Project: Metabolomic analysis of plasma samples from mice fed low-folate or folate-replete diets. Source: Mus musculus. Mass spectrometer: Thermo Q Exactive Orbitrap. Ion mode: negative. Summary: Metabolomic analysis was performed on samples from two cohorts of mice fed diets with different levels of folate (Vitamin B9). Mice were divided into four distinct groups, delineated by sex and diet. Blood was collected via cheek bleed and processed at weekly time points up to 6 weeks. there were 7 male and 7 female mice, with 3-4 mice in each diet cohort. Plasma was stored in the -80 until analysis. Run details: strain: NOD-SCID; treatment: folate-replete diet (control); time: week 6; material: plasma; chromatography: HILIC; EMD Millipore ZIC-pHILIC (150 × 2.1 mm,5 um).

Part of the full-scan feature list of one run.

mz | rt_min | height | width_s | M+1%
309.081 | 10.00 | 7.6e4 | 32 | -
131.046 | 10.00 | 5.3e4 | 22 | -
305.087 | 10.00 | 4.9e4 | 8 | -
178.060 | 10.00 | 4.3e4 | 9 | -
131.090 | 10.00 | 3.6e4 | 8 | -
379.122 | 10.02 | 1.0e5 | 8 | -
155.035 | 10.02 | 9.6e4 | 11 | -
174.034 | 10.02 | 5.2e4 | 7 | -
302.035 | 10.02 | 5.2e4 | 15 | -
280.237 | 10.02 | 4.9e4 | 74 | -
296.764 | 10.02 | 4.0e4 | 70 | -
142.051 | 10.04 | 3.0e5 | 8 | -
357.140 | 10.04 | 1.2e5 | 7 | -
267.073 | 10.04 | 8.5e4 | 18 | -
111.045 | 10.04 | 4.8e4 | 38 | -
186.041 | 10.04 | 4.3e4 | 14 | -
329.109 | 10.04 | 4.2e4 | 8 | -
334.119 | 10.06 | 1.1e5 | 8 | -
242.997 | 10.06 | 1.1e5 | 14 | -
218.067 | 10.06 | 8.0e4 | 14 | -
137.036 | 10.06 | 6.6e4 | 13 | -
356.101 | 10.06 | 4.8e4 | 7 | -
393.132 | 10.06 | 4.8e4 | 6 | -
307.081 | 10.06 | 4.1e4 | 22 | -
284.038 | 10.06 | 4.0e4 | 7 | -
328.059 | 10.06 | 3.5e4 | 26 | -
182.044 | 10.08 | 2.9e5 | 11 | -
119.017 | 10.08 | 1.8e5 | 11 | -
222.036 | 10.08 | 8.0e4 | 11 | -
320.092 | 10.08 | 7.5e4 | 8 | -
292.768 | 10.08 | 5.4e4 | 66 | -
198.018 | 10.08 | 4.4e4 | 9 | -
136.044 | 10.10 | 4.1e5 | 11 | 12
92.048 | 10.10 | 3.6e5 | 9 | -
136.038 | 10.10 | 3.4e5 | 11 | -
388.984 | 10.10 | 1.7e5 | 11 | 21
297.071 | 10.10 | 1.6e5 | 8 | -
115.004 | 10.10 | 1.1e5 | 18 | -
119.030 | 10.10 | 1.1e5 | 9 | -
292.061 | 10.10 | 1.0e5 | 8 | -
154.012 | 10.10 | 1.0e5 | 12 | -
162.049 | 10.10 | 9.8e4 | 11 | -
200.057 | 10.10 | 7.7e4 | 9 | -
163.025 | 10.10 | 7.7e4 | 9 | -
311.006 | 10.10 | 5.9e4 | 11 | -
342.074 | 10.10 | 5.3e4 | 6 | -
252.019 | 10.10 | 4.3e4 | 15 | -
260.126 | 10.10 | 3.9e4 | 9 | -
181.012 | 10.10 | 3.8e4 | 8 | -
177.021 | 10.10 | 3.6e4 | 8 | -
133.028 | 10.12 | 3.3e5 | 11 | -
139.045 | 10.12 | 9.8e4 | 11 | -
294.766 | 10.12 | 7.3e4 | 66 | -
383.973 | 10.12 | 5.2e4 | 9 | -
624.148 | 10.12 | 5.1e4 | 22 | -
174.997 | 10.12 | 4.3e4 | 9 | -
78.959 | 10.12 | 4.2e4 | 8 | -
194.005 | 10.12 | 3.7e4 | 9 | -
384.972 | 10.12 | 3.7e4 | 17 | -
199.016 | 10.14 | 9.0e4 | 11 | -
331.037 | 10.14 | 5.3e4 | 7 | -
410.973 | 10.14 | 4.6e4 | 12 | -
466.961 | 10.14 | 3.9e4 | 8 | -
326.962 | 10.16 | 1.7e5 | 8 | -
194.906 | 10.16 | 1.2e5 | 65 | -
241.095 | 10.16 | 8.0e4 | 14 | -
240.001 | 10.16 | 7.2e4 | 11 | -
479.158 | 10.16 | 6.5e4 | 13 | -
286.003 | 10.16 | 5.8e4 | 15 | -
264.987 | 10.16 | 3.6e4 | 9 | -
465.305 | 10.16 | 3.6e4 | 18 | -
248.984 | 10.18 | 1.3e5 | 9 | -
192.989 | 10.18 | 1.3e5 | 11 | -
212.963 | 10.18 | 8.4e4 | 11 | -
202.036 | 10.18 | 4.2e4 | 9 | -
335.063 | 10.18 | 3.8e4 | 11 | -
221.067 | 10.18 | 3.5e4 | 18 | -
254.035 | 10.20 | 1.5e5 | 9 | -
154.999 | 10.20 | 7.6e4 | 8 | -
370.870 | 10.20 | 5.9e4 | 24 | -
229.012 | 10.20 | 5.0e4 | 11 | -
236.930 | 10.20 | 4.0e4 | 8 | -
404.940 | 10.20 | 3.7e4 | 12 | -
170.834 | 10.20 | 3.7e4 | 14 | -
272.884 | 10.20 | 3.7e4 | 43 | -
208.935 | 10.22 | 2.7e5 | 24 | -
268.087 | 10.22 | 8.0e4 | 11 | -
74.025 | 10.22 | 5.2e4 | 24 | -
363.984 | 10.22 | 5.1e4 | 18 | -
136.992 | 10.22 | 5.0e4 | 51 | -
337.899 | 10.22 | 4.9e4 | 34 | -
311.902 | 10.22 | 3.6e4 | 25 | -
158.952 | 10.22 | 3.5e4 | 8 | -
164.057 | 10.24 | 2.4e5 | 15 | -
316.982 | 10.24 | 5.4e4 | 11 | -
139.007 | 10.26 | 2.9e5 | 36 | -
73.030 | 10.26 | 2.1e5 | 23 | -
233.925 | 10.26 | 1.5e5 | 26 | -
180.959 | 10.26 | 4.9e4 | 31 | -
147.043 | 10.26 | 3.8e4 | 13 | -
292.892 | 10.28 | 2.8e5 | 25 | -
286.913 | 10.28 | 1.7e5 | 23 | -
310.903 | 10.28 | 1.6e5 | 25 | -
210.932 | 10.28 | 1.0e5 | 27 | -
278.001 | 10.28 | 9.6e4 | 13 | -
288.909 | 10.28 | 8.7e4 | 15 | -
277.057 | 10.28 | 7.2e4 | 21 | -
92.022 | 10.28 | 4.9e4 | 177 | -
294.889 | 10.28 | 4.7e4 | 21 | -
222.916 | 10.28 | 4.7e4 | 30 | -
313.932 | 10.28 | 4.6e4 | 24 | -
312.061 | 10.28 | 3.5e4 | 12 | -
296.087 | 10.30 | 4.5e5 | 12 | 13
155.947 | 10.30 | 1.9e5 | 26 | -
156.944 | 10.30 | 1.5e5 | 28 | -
234.922 | 10.30 | 1.0e5 | 24 | -
190.018 | 10.30 | 1.0e5 | 28 | -
293.892 | 10.30 | 5.5e4 | 26 | -
114.902 | 10.30 | 4.9e4 | 72 | -
166.015 | 10.32 | 2.5e5 | 9 | -
256.094 | 10.32 | 1.2e5 | 9 | -
377.205 | 10.32 | 6.7e4 | 8 | -
467.142 | 10.32 | 5.1e4 | 19 | -
503.162 | 10.32 | 5.0e4 | 12 | -
116.960 | 10.32 | 3.6e4 | 45 | -
174.955 | 10.34 | 2.5e5 | 26 | -
112.041 | 10.34 | 1.8e5 | 23 | -
122.025 | 10.34 | 1.5e5 | 9 | -
357.105 | 10.34 | 1.5e5 | 12 | -
318.069 | 10.34 | 1.2e5 | 12 | -
133.015 | 10.34 | 8.7e4 | 20 | -
411.091 | 10.34 | 4.8e4 | 30 | -
203.068 | 10.36 | 2.5e5 | 9 | -
185.057 | 10.36 | 2.1e5 | 9 | -
210.029 | 10.36 | 1.1e5 | 11 | -
232.011 | 10.36 | 7.9e4 | 12 | -
225.050 | 10.36 | 7.7e4 | 12 | -
303.132 | 10.38 | 4.3e5 | 9 | 12
193.036 | 10.38 | 2.6e5 | 12 | -
95.980 | 10.38 | 2.6e5 | 258 | -
243.099 | 10.38 | 7.0e4 | 11 | -
141.067 | 10.38 | 4.3e4 | 13 | -
173.958 | 10.40 | 3.9e5 | 26 | 15
175.025 | 10.40 | 1.2e5 | 12 | -
188.940 | 10.40 | 8.3e4 | 32 | -
257.925 | 10.40 | 7.1e4 | 47 | -
140.978 | 10.40 | 5.8e4 | 32 | -
325.114 | 10.40 | 5.8e4 | 11 | -
251.004 | 10.42 | 1.7e5 | 12 | -
222.008 | 10.42 | 1.0e5 | 11 | -
328.982 | 10.42 | 9.8e4 | 11 | -
206.047 | 10.42 | 7.5e4 | 34 | -
280.903 | 10.42 | 7.3e4 | 39 | -
398.973 | 10.42 | 5.6e4 | 8 | -
250.008 | 10.42 | 4.8e4 | 9 | -
358.881 | 10.44 | 9.7e4 | 30 | -
228.932 | 10.44 | 8.6e4 | 30 | -
220.937 | 10.44 | 6.2e4 | 43 | -
258.921 | 10.46 | 2.7e5 | 46 | -
198.955 | 10.46 | 1.9e5 | 73 | -
298.914 | 10.46 | 9.6e4 | 38 | -
320.896 | 10.46 | 6.1e4 | 33 | -
258.039 | 10.46 | 5.9e4 | 8 | -
140.966 | 10.46 | 5.1e4 | 33 | -
205.833 | 10.48 | 3.2e5 | 114 | -
194.940 | 10.48 | 1.4e5 | 36 | -
162.961 | 10.48 | 1.4e5 | 32 | -
122.968 | 10.48 | 1.1e5 | 28 | -
156.955 | 10.48 | 7.0e4 | 25 | -
204.914 | 10.48 | 6.8e4 | 32 | -
134.961 | 10.48 | 5.4e4 | 31 | -
220.808 | 10.48 | 3.8e4 | 12 | -
99.009 | 10.50 | 2.2e5 | 26 | -
276.932 | 10.50 | 9.5e4 | 44 | -
260.024 | 10.50 | 8.2e4 | 13 | -
197.958 | 10.50 | 5.9e4 | 50 | -
74.994 | 10.50 | 4.8e4 | 64 | -
460.974 | 10.50 | 4.4e4 | 12 | -
338.896 | 10.50 | 4.3e4 | 33 | -
336.899 | 10.52 | 2.0e5 | 39 | -
468.960 | 10.52 | 6.7e4 | 17 | 30
294.994 | 10.52 | 5.8e4 | 25 | -
259.921 | 10.52 | 5.2e4 | 46 | -
206.950 | 10.52 | 4.3e4 | 15 | -
396.866 | 10.52 | 4.2e4 | 46 | -
85.030 | 10.54 | 2.3e5 | 28 | -
442.963 | 10.54 | 1.8e5 | 13 | 17
389.986 | 10.54 | 7.5e4 | 13 | -
152.981 | 10.54 | 7.1e4 | 17 | -
364.986 | 10.54 | 5.2e4 | 13 | -
408.993 | 10.54 | 5.1e4 | 14 | -
313.005 | 10.54 | 4.4e4 | 23 | -
206.997 | 10.54 | 3.7e4 | 12 | -
209.031 | 10.56 | 3.5e5 | 13 | 8
111.009 | 10.56 | 2.9e5 | 18 | -
390.982 | 10.56 | 2.6e5 | 17 | 20
253.051 | 10.56 | 2.0e5 | 11 | -
134.973 | 10.56 | 9.2e4 | 30 | -
520.940 | 10.56 | 6.2e4 | 13 | -
335.903 | 10.56 | 5.4e4 | 44 | -
249.008 | 10.56 | 3.8e4 | 12 | -
231.052 | 10.58 | 8.0e4 | 11 | -
284.974 | 10.58 | 7.2e4 | 17 | -
255.060 | 10.58 | 7.1e4 | 11 | -
275.032 | 10.58 | 5.7e4 | 10 | -
188.987 | 10.58 | 5.3e4 | 14 | -
406.903 | 10.58 | 5.3e4 | 47 | -
130.999 | 10.58 | 3.9e4 | 15 | -
203.835 | 10.60 | 2.8e5 | 120 | -
83.014 | 10.60 | 9.4e4 | 19 | -
307.152 | 10.60 | 9.3e4 | 13 | -
282.108 | 10.60 | 7.9e4 | 11 | -
300.992 | 10.60 | 5.2e4 | 13 | -
233.078 | 10.62 | 3.7e5 | 9 | 10
260.126 | 10.62 | 2.7e5 | 12 | 10
207.831 | 10.62 | 1.3e5 | 117 | -
260.999 | 10.64 | 2.9e5 | 14 | -
265.006 | 10.64 | 1.0e5 | 13 | -
120.013 | 10.64 | 1.0e5 | 15 | -
269.013 | 10.64 | 6.7e4 | 12 | -
145.062 | 10.64 | 5.6e4 | 12 | -
245.020 | 10.64 | 3.8e4 | 12 | -
151.985 | 10.64 | 3.5e4 | 14 | -
243.024 | 10.66 | 3.6e5 | 14 | -
247.031 | 10.66 | 2.5e5 | 14 | -
140.012 | 10.66 | 2.1e5 | 12 | -
241.013 | 10.66 | 1.0e5 | 14 | -
328.926 | 10.66 | 5.4e4 | 24 | -
266.999 | 10.66 | 4.9e4 | 9 | -
172.026 | 10.66 | 4.5e4 | 23 | -
474.935 | 10.66 | 4.1e4 | 12 | -
200.972 | 10.66 | 3.7e4 | 11 | -
396.958 | 10.68 | 1.6e5 | 11 | -
343.981 | 10.68 | 1.0e5 | 11 | -
124.020 | 10.68 | 4.4e4 | 12 | -
224.987 | 10.68 | 3.8e4 | 7 | -
166.997 | 10.69 | 4.5e5 | 9 | -
105.038 | 10.69 | 4.1e5 | 12 | -
344.977 | 10.69 | 3.9e5 | 12 | 15
206.989 | 10.69 | 1.6e5 | 8 | -
313.018 | 10.69 | 1.4e5 | 7 | -
326.966 | 10.69 | 8.3e4 | 11 | -
332.993 | 10.69 | 8.1e4 | 8 | -
335.000 | 10.69 | 7.5e4 | 6 | -
244.911 | 10.69 | 6.0e4 | 11 | -
356.983 | 10.69 | 6.0e4 | 6 | -
182.970 | 10.69 | 5.9e4 | 8 | -
184.995 | 10.69 | 5.5e4 | 7 | -
378.085 | 10.69 | 4.7e4 | 7 | -
222.963 | 10.69 | 4.0e4 | 9 | -
318.980 | 10.69 | 3.7e4 | 11 | -
410.970 | 10.69 | 3.6e4 | 6 | -
422.954 | 10.71 | 1.2e5 | 11 | 25
242.913 | 10.71 | 7.5e4 | 11 | -
149.028 | 10.71 | 5.6e4 | 11 | -
272.961 | 10.71 | 5.5e4 | 8 | -
296.123 | 10.73 | 1.5e5 | 7 | -
145.010 | 10.73 | 1.2e5 | 9 | -
78.959 | 10.75 | 2.8e5 | 4 | -
264.973 | 10.75 | 1.3e5 | 6 | -
286.956 | 10.75 | 9.3e4 | 5 | -
233.947 | 10.75 | 3.8e4 | 13 | -
229.012 | 10.77 | 2.2e5 | 15 | -
260.089 | 10.77 | 1.8e5 | 9 | 14
239.035 | 10.77 | 1.3e5 | 11 | -
201.052 | 10.77 | 1.2e5 | 9 | -
372.972 | 10.77 | 1.1e5 | 7 | -
335.063 | 10.77 | 9.5e4 | 7 | -
196.929 | 10.77 | 9.5e4 | 8 | -
166.018 | 10.77 | 4.9e4 | 7 | -
450.949 | 10.77 | 4.7e4 | 4 | -
374.987 | 10.77 | 4.5e4 | 6 | -
219.063 | 10.77 | 4.0e4 | 12 | -
298.878 | 10.77 | 4.0e4 | 5 | -
94.978 | 10.77 | 3.6e4 | 46 | -
312.892 | 10.79 | 4.0e5 | 7 | -
135.030 | 10.79 | 3.4e5 | 4 | -
284.948 | 10.79 | 2.2e5 | 6 | -
330.902 | 10.79 | 1.6e5 | 6 | -
294.881 | 10.79 | 1.1e5 | 6 | -
338.888 | 10.79 | 9.5e4 | 8 | -
390.869 | 10.79 | 9.2e4 | 7 | -
372.859 | 10.79 | 8.0e4 | 6 | -
372.119 | 10.79 | 7.3e4 | 6 | -
313.891 | 10.79 | 6.8e4 | 7 | -
253.924 | 10.79 | 5.3e4 | 7 | -
236.910 | 10.79 | 5.0e4 | 5 | -
210.008 | 10.79 | 4.3e4 | 7 | -
325.078 | 10.79 | 3.7e4 | 11 | -
217.120 | 10.79 | 3.6e4 | 9 | -
261.029 | 10.81 | 2.6e5 | 8 | -
259.013 | 10.81 | 2.6e5 | 11 | -
330.954 | 10.81 | 1.1e5 | 7 | -
323.063 | 10.81 | 7.3e4 | 13 | -
240.020 | 10.81 | 6.9e4 | 20 | -
175.947 | 10.81 | 6.9e4 | 9 | -
207.015 | 10.81 | 6.8e4 | 12 | -
176.944 | 10.81 | 3.9e4 | 13 | -
366.975 | 10.81 | 3.8e4 | 5 | -
133.014 | 10.83 | 3.9e5 | 4 | -
296.870 | 10.83 | 2.5e5 | 15 | -
374.848 | 10.83 | 1.8e5 | 9 | -
392.858 | 10.83 | 1.1e5 | 7 | -
298.025 | 10.83 | 9.0e4 | 9 | -
315.880 | 10.83 | 8.3e4 | 9 | 29
316.877 | 10.83 | 6.2e4 | 7 | -
288.997 | 10.83 | 5.9e4 | 9 | -
454.814 | 10.83 | 5.8e4 | 13 | -
332.891 | 10.83 | 4.8e4 | 7 | -
436.804 | 10.83 | 4.6e4 | 5 | -
326.990 | 10.83 | 4.0e4 | 9 | -
434.814 | 10.83 | 3.9e4 | 6 | -
394.847 | 10.85 | 4.1e5 | 11 | 12
474.813 | 10.85 | 1.8e5 | 11 | -
255.913 | 10.85 | 1.0e5 | 11 | -
196.895 | 10.85 | 7.8e4 | 15 | -
256.911 | 10.85 | 7.4e4 | 14 | -
307.008 | 10.85 | 6.3e4 | 7 | -
376.836 | 10.85 | 6.1e4 | 9 | -
238.899 | 10.85 | 5.7e4 | 16 | -
256.918 | 10.85 | 4.7e4 | 9 | -
534.781 | 10.85 | 4.3e4 | 7 | -
540.802 | 10.85 | 3.7e4 | 28 | -
224.024 | 10.85 | 3.6e4 | 12 | -
259.023 | 10.87 | 3.0e5 | 15 | -
139.007 | 10.87 | 2.4e5 | 14 | -
80.965 | 10.87 | 2.2e5 | 6 | -
333.060 | 10.87 | 2.1e5 | 9 | -
434.865 | 10.87 | 1.9e5 | 26 | -
103.004 | 10.87 | 1.6e5 | 11 | -
335.880 | 10.87 | 8.5e4 | 8 | -
237.903 | 10.87 | 7.9e4 | 11 | -
518.820 | 10.87 | 6.2e4 | 15 | -
336.877 | 10.87 | 5.2e4 | 18 | -
291.013 | 10.87 | 4.8e4 | 15 | -
428.858 | 10.87 | 4.8e4 | 12 | -
432.857 | 10.87 | 4.6e4 | 11 | -
398.887 | 10.87 | 4.2e4 | 8 | -
115.004 | 10.89 | 4.5e5 | 4 | -
158.926 | 10.89 | 3.5e5 | 13 | -
163.025 | 10.89 | 1.4e5 | 18 | -
196.951 | 10.89 | 8.3e4 | 11 | -
232.903 | 10.89 | 7.3e4 | 38 | -
357.000 | 10.89 | 7.0e4 | 8 | -
135.945 | 10.89 | 5.6e4 | 11 | -
316.870 | 10.89 | 5.4e4 | 9 | -
390.901 | 10.89 | 5.4e4 | 8 | -
352.891 | 10.89 | 4.6e4 | 7 | -
504.012 | 10.89 | 4.0e4 | 23 | -
610.803 | 10.89 | 4.0e4 | 7 | -
572.792 | 10.89 | 3.7e4 | 13 | -
412.883 | 10.91 | 4.0e5 | 14 | -
534.805 | 10.91 | 2.1e5 | 14 | -
221.061 | 10.91 | 1.8e5 | 12 | -
532.843 | 10.91 | 1.2e5 | 19 | -
458.854 | 10.91 | 7.9e4 | 11 | -
378.888 | 10.91 | 7.8e4 | 20 | -
360.877 | 10.91 | 7.6e4 | 15 | -
178.941 | 10.91 | 6.1e4 | 12 | -
654.766 | 10.91 | 5.9e4 | 16 | -
510.861 | 10.91 | 5.4e4 | 8 | -
652.802 | 10.91 | 3.9e4 | 13 | -
302.052 | 10.91 | 3.8e4 | 21 | -
179.057 | 10.93 | 2.8e5 | 11 | -
336.888 | 10.93 | 2.4e5 | 36 | -
436.829 | 10.93 | 2.0e5 | 14 | -
412.870 | 10.93 | 1.4e5 | 22 | 14
168.991 | 10.93 | 1.3e5 | 8 | -
71.014 | 10.93 | 1.2e5 | 7 | -
98.974 | 10.93 | 9.8e4 | 18 | -
197.013 | 10.93 | 7.4e4 | 9 | -
630.821 | 10.93 | 6.1e4 | 14 | -
438.854 | 10.93 | 5.2e4 | 28 | -
406.035 | 10.93 | 5.1e4 | 23 | -
652.759 | 10.93 | 4.7e4 | 12 | -
314.894 | 10.93 | 4.2e4 | 19 | -
674.742 | 10.93 | 3.8e4 | 11 | -
454.840 | 10.95 | 2.0e5 | 25 | -
330.880 | 10.95 | 7.4e4 | 16 | -
556.789 | 10.95 | 5.5e4 | 18 | -
238.977 | 10.97 | 3.3e5 | 11 | -
132.974 | 10.97 | 1.1e5 | 7 | -
496.795 | 10.97 | 9.7e4 | 8 | -
133.007 | 10.97 | 8.2e4 | 12 | -
96.973 | 10.97 | 7.1e4 | 13 | -
632.785 | 10.97 | 6.4e4 | 13 | -
574.799 | 10.97 | 4.4e4 | 23 | -
492.795 | 10.97 | 3.7e4 | 23 | -
198.918 | 10.99 | 3.7e5 | 38 | -
71.014 | 10.99 | 2.9e5 | 5 | -
254.937 | 10.99 | 1.8e5 | 14 | -
272.948 | 10.99 | 1.1e5 | 15 | -
72.993 | 10.99 | 1.0e5 | 12 | -
237.981 | 10.99 | 9.3e4 | 11 | -
467.092 | 10.99 | 7.0e4 | 11 | -
576.763 | 10.99 | 5.8e4 | 12 | -
221.947 | 10.99 | 5.6e4 | 11 | -
296.896 | 10.99 | 5.5e4 | 15 | -
321.064 | 10.99 | 4.6e4 | 9 | -
752.746 | 10.99 | 3.8e4 | 12 | -
